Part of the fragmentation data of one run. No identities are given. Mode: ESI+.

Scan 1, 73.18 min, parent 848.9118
S (over 50%): 813.946 831.935
M (10 to 50%): 549.535 575.550 577.525 796.032 830.995
W (up to 10%): 547.625 550.868 551.660 563.521 591.623 603.682 610.805 663.594 752.001 773.034 773.860 785.992 792.894 793.752 812.739

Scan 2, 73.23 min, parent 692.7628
S (over 50%): 675.780
M (10 to 50%): 356.426 674.765
W (up to 10%): 338.365 369.448 538.620 636.793 646.847

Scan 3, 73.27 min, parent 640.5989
S (over 50%): 153.878 160.011 176.075 221.936 345.354 427.848 486.940 526.193 575.437
M (10 to 50%): 144.178 178.173

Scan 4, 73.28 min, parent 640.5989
S (over 50%): 621.790 622.749
M (10 to 50%): 401.472 402.453 623.743 624.469
W (up to 10%): 267.274 340.395 400.469 584.678 620.737

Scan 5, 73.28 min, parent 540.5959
S (over 50%): 301.328 302.331
M (10 to 50%): 300.325
W (up to 10%): 283.317 329.360 340.384

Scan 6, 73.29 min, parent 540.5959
S (over 50%): 301.358 302.301
W (up to 10%): 540.592

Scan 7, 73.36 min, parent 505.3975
S (over 50%): 487.538
M (10 to 50%): 217.222 253.068 279.185 283.135 337.340 393.361 488.488 497.002
W (up to 10%): 193.183 219.241 263.208 271.032 309.265 323.313 365.352 403.338 420.422 421.757 435.353 463.355 474.675

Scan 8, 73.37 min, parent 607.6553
S (over 50%): 590.761

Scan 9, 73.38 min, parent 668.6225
S (over 50%): 370.368 371.377 652.082
M (10 to 50%): 283.221 340.037 650.644
W (up to 10%): 163.127 189.216 221.188 277.220 311.322 416.864 522.707 553.468 577.770 578.669 582.521 609.435 610.483 611.497 613.522 632.346

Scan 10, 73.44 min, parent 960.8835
S (over 50%): 631.669 632.672 633.642 660.724 661.679 689.706 943.939
M (10 to 50%): 603.632 604.629 605.604 659.740 687.720 688.720 943.054
W (up to 10%): 576.587 577.580 606.581 634.572 658.692 662.750 686.703 925.936

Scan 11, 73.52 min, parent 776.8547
S (over 50%): 759.890
M (10 to 50%): 758.987
W (up to 10%): 183.192 211.209 370.423 757.833

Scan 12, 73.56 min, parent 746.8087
S (over 50%): 728.862 729.897
M (10 to 50%): 605.695 711.852
W (up to 10%): 184.124 193.090 340.380 477.795 478.527 520.662 688.834 702.718 710.883 716.051 716.942 718.033

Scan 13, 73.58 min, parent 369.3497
S (over 50%): 135.084 161.116 203.163 233.225 243.213 257.200 287.339
M (10 to 50%): 147.120 149.131 163.164 175.149 189.241 193.215 205.193 215.141 217.208 219.241 229.203 247.295 259.231 273.286 313.276

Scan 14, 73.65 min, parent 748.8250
S (over 50%): 731.903
M (10 to 50%): 356.421 426.385 731.067
W (up to 10%): 184.155 272.270 328.322 338.337 340.403 364.275 690.892 713.925 714.870 730.310

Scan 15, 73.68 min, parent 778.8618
S (over 50%): 761.875
M (10 to 50%): 761.008
W (up to 10%): 356.410 371.438 372.385 743.606 760.082

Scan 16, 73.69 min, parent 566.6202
S (over 50%): 282.308 566.627
M (10 to 50%): 286.281 300.328 436.496 478.553
W (up to 10%): 310.345 328.345 352.429 394.456 510.573 520.589 548.628

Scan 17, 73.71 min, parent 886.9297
S (over 50%): 868.953 869.906
M (10 to 50%): 830.888 852.038
W (up to 10%): 574.723 592.597 602.669 603.646 618.640 743.844 826.945 828.958 833.863 840.993 845.080 850.998 854.985

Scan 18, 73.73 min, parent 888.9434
S (over 50%): 853.924 870.993 871.983
M (10 to 50%): 870.372
W (up to 10%): 227.146 255.250 269.217 297.352 325.260 339.363 353.266 367.261 562.603 591.640 604.660 605.518 620.576 828.907 835.836 843.050 852.995 854.954

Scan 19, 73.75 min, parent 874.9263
S (over 50%): 839.952
M (10 to 50%): 821.950 857.033 857.961
W (up to 10%): 575.552 577.576 601.666 801.020

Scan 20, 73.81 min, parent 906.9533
S (over 50%): 605.647
M (10 to 50%): 579.602 607.670 633.718 872.135 889.082 890.035
W (up to 10%): 551.563 577.567 604.628 606.823 635.753 661.748 800.007 818.868 836.172 841.996 843.987 854.025 856.013 871.471 888.388

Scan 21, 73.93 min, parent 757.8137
S (over 50%): 739.854
M (10 to 50%): 589.651 603.682 631.691 687.763
W (up to 10%): 421.434 435.447 463.491 477.548 491.592 505.556 519.664 547.592 561.676 575.649 617.755 645.874 659.644 673.769 728.908 730.993 740.707

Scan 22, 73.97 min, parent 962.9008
S (over 50%): 606.600 607.579 633.643 634.648 635.629 662.670 663.669 688.698 689.664 945.930
M (10 to 50%): 577.542 578.589 579.546 604.596 605.614 660.664 661.648 687.763 716.737 717.720 945.115
W (up to 10%): 691.740

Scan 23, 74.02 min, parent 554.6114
S (over 50%): 296.331 297.334 554.614
M (10 to 50%): 283.318 298.337 356.388 357.391 358.394 535.599 536.603
W (up to 10%): 240.779 282.315 284.322 300.324 301.329 302.330 338.375 339.382 340.386 353.393 354.399 522.589

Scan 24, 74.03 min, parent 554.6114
S (over 50%): 358.427

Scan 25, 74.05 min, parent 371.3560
S (over 50%): 162.149 190.133 204.193 234.257 244.232 245.187 258.247 259.261 260.236 288.262 289.349
M (10 to 50%): 135.120 136.082 147.148 148.130 176.163 205.187 216.209 217.179 235.250 261.222 275.270

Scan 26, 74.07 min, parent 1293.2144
S (over 50%): 666.755 1275.353
M (10 to 50%): 638.658 652.749 668.579 680.758 694.893 1040.880 1042.040 1230.267 1233.396 1247.582 1257.404 1263.903
W (up to 10%): 692.743 709.777 710.787 851.971 1057.966 1193.343 1258.351 1273.781

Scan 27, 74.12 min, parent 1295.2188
S (over 50%): 692.750 694.782 1277.492
M (10 to 50%): 639.748 666.779 667.797 668.821 712.622 935.032 955.645 1041.671 1042.980 1043.903 1060.946 1083.119 1085.025 1110.974 1235.310 1236.298 1259.422 1272.504 1278.587

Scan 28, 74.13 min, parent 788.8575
S (over 50%): 771.925
M (10 to 50%): 184.089 753.883 771.030
W (up to 10%): 284.251 520.690 603.598 647.783 690.986 752.859 757.969 770.014

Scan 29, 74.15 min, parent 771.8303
S (over 50%): 753.898
M (10 to 50%): 715.815 744.918
W (up to 10%): 351.379 365.420 407.464 474.553 477.519 491.513 519.594 533.484 547.615 561.662 575.627 589.665 603.707 617.707 631.759 645.719 673.784 687.816 701.786

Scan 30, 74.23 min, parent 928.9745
S (over 50%): 911.216 912.084
M (10 to 50%): 873.050 894.081
W (up to 10%): 629.716 876.102 893.259 910.217

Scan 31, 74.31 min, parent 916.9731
S (over 50%): 881.993
M (10 to 50%): 864.001 899.118 900.030
W (up to 10%): 843.024

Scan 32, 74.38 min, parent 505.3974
S (over 50%): 487.502
M (10 to 50%): 137.181 341.407 478.691 488.216
W (up to 10%): 123.117 125.038 197.056 221.222 253.261 267.337 281.302 393.461 403.205 415.372 423.347 428.145 429.318 446.807 461.542 469.340 497.072

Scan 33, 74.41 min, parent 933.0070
S (over 50%): 898.103 916.154
M (10 to 50%): 605.631 633.676 880.054 915.334
W (up to 10%): 577.549 631.806 659.714 661.856 857.091 858.122 875.174 877.076 897.021 914.227

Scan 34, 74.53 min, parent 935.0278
S (over 50%): 917.053
M (10 to 50%): 899.057 899.999 918.006
W (up to 10%): 661.688 879.850 882.019 915.745

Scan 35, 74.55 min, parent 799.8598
S (over 50%): 781.888
M (10 to 50%): 474.390 547.536 673.669 715.879
W (up to 10%): 519.577 533.608 561.600 575.600 589.642 603.530 617.814 631.706 645.784 659.757 687.777 701.720 729.775 743.829 770.993 772.795 782.822

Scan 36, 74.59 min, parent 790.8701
S (over 50%): 773.929
M (10 to 50%): 605.609 773.033
W (up to 10%): 493.570 552.789 592.802 744.890 757.229 772.039

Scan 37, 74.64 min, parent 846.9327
S (over 50%): 846.935
W (up to 10%): 296.331 534.596 535.599 562.627 576.644 590.659 591.662 592.665 594.654 828.926 829.928 830.932

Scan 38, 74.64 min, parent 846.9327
S (over 50%): 590.772 829.062
M (10 to 50%): 534.705 830.077
W (up to 10%): 591.778

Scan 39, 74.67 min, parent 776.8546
S (over 50%): 759.933
M (10 to 50%): 759.095
W (up to 10%): 272.307 356.417 580.762 758.374

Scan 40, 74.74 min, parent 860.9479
S (over 50%): 843.971
M (10 to 50%): 843.174
W (up to 10%): 842.001 844.632

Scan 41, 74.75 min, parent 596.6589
S (over 50%): 357.460 358.417
M (10 to 50%): 356.497

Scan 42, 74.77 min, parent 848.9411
S (over 50%): 830.133
M (10 to 50%): 535.743 590.914 591.863
W (up to 10%): 534.733

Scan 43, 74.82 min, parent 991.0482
S (over 50%): 579.575 580.653 689.792 690.776 718.833 974.105
M (10 to 50%): 606.591 608.576 664.698 691.810 692.820 704.844 717.825 847.059 909.085 927.212 936.018 939.123 957.062 974.990
W (up to 10%): 706.858 746.735

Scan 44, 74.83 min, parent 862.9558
S (over 50%): 171.112 184.072 203.139
M (10 to 50%): 110.876 124.112 166.211 206.167 283.141 299.080 356.387 371.368 474.968 485.314 491.965 543.342 546.418 608.431 807.273 843.937 844.896

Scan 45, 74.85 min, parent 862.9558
S (over 50%): 845.974
M (10 to 50%): 844.076 845.166
W (up to 10%): 183.209 356.422 371.450 372.360 563.681 589.713 591.690

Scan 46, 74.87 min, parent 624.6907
S (over 50%): 300.325 301.328
M (10 to 50%): 302.332 338.377 339.381 340.384
W (up to 10%): 283.316 297.335 329.359 330.363 493.554 494.554 535.596 536.602 605.681

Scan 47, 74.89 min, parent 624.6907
S (over 50%): 301.363
M (10 to 50%): 302.348
W (up to 10%): 338.415 339.410 340.399

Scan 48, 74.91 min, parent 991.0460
S (over 50%): 689.710 691.730 717.764
M (10 to 50%): 577.567 579.569 605.637 663.688 974.035
W (up to 10%): 551.626 591.567 607.626 633.695 635.700 661.655 703.786 705.874 719.864 731.676 745.773 938.149 973.093

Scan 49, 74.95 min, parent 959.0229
S (over 50%): 924.176
M (10 to 50%): 906.110 923.557 941.337 942.164
W (up to 10%): 885.142 940.222

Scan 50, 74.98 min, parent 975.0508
S (over 50%): 940.077 957.104 958.092
M (10 to 50%): 919.318 922.204 939.264
W (up to 10%): 217.209 218.079 466.438 578.550 609.712 635.747 650.801 765.855 845.578 849.039 899.262 901.164 915.045 916.932 920.039 966.322

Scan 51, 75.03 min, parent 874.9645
S (over 50%): 857.977
M (10 to 50%): 575.511 857.135
W (up to 10%): 267.319 370.429 577.601 579.724 601.550 603.486 605.721 689.675 776.880 839.013 840.032 856.165

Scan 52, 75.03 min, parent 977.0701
S (over 50%): 135.117 183.024 221.765 297.203 331.982 351.997 365.204 415.498 544.307 603.125 665.646 665.937 669.469 671.053 835.415 903.709 909.411 921.808 973.227 973.349 975.159
M (10 to 50%): 91.077

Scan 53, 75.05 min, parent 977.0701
S (over 50%): 959.083
M (10 to 50%): 922.009 941.184
W (up to 10%): 677.813 703.726 705.771 928.117 942.163 960.173

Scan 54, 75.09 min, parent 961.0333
S (over 50%): 926.039 944.049
M (10 to 50%): 908.023 943.194
W (up to 10%): 661.797 687.710 924.474

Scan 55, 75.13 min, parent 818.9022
S (over 50%): 801.996
M (10 to 50%): 801.060
W (up to 10%): 580.781 633.881 773.009

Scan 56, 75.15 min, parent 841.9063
S (over 50%): 824.016
M (10 to 50%): 603.753 631.821 673.900 687.867 715.846
W (up to 10%): 491.677 533.672 547.693 561.638 575.609 589.667 617.710 645.828 659.892 701.860 729.979 743.929 757.981 771.913 785.960 812.781

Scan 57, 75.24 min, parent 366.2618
S (over 50%): 309.109 348.238
M (10 to 50%): 282.157 311.208 322.384 338.258 340.179 349.354
W (up to 10%): 95.084 107.040 125.057 220.252 266.193 274.303 291.805 294.225 304.282 306.101 307.061 308.203 325.259 330.297

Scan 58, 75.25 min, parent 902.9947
S (over 50%): 885.798
M (10 to 50%): 603.562 903.002
W (up to 10%): 211.137 300.281 370.448 547.632 575.608 650.872 868.061 884.326

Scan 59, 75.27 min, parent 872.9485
S (over 50%): 855.984
M (10 to 50%): 838.049 854.958
W (up to 10%): 340.373 548.728 575.591 589.736 599.750 687.764 774.945 788.902 836.924 839.088 843.040

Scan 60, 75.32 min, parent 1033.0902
S (over 50%): 1033.081
M (10 to 50%): 731.751 968.256 980.266 998.203 999.772 1015.131 1016.043
W (up to 10%): 705.613 733.751 747.751 760.903 761.908 780.975 926.328 945.074 950.121 966.040 977.068 982.198 984.028 1014.418

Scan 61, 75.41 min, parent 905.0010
S (over 50%): 888.051
M (10 to 50%): 605.683 887.215 905.004
W (up to 10%): 197.016 356.437 577.612 603.674 604.736 631.572 633.578 886.164

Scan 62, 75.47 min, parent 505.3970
S (over 50%): 183.965 206.997 245.099

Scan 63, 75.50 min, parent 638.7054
S (over 50%): 357.427 358.407
M (10 to 50%): 356.424
W (up to 10%): 619.780 620.765

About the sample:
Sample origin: Homo sapiens
Mass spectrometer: LTQ Orbitrap Velos
Study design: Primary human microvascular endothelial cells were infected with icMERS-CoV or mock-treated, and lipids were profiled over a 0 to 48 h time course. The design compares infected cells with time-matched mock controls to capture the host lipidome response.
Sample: method: lipidomics, positive mode, HSS T3 column, LTQ Orbitrap Velos; material: primary human microvascular endothelial cells; time: 12 h; extract: MPLEx chloroform phase (lipids); treatment: icMERS-CoV infection
Data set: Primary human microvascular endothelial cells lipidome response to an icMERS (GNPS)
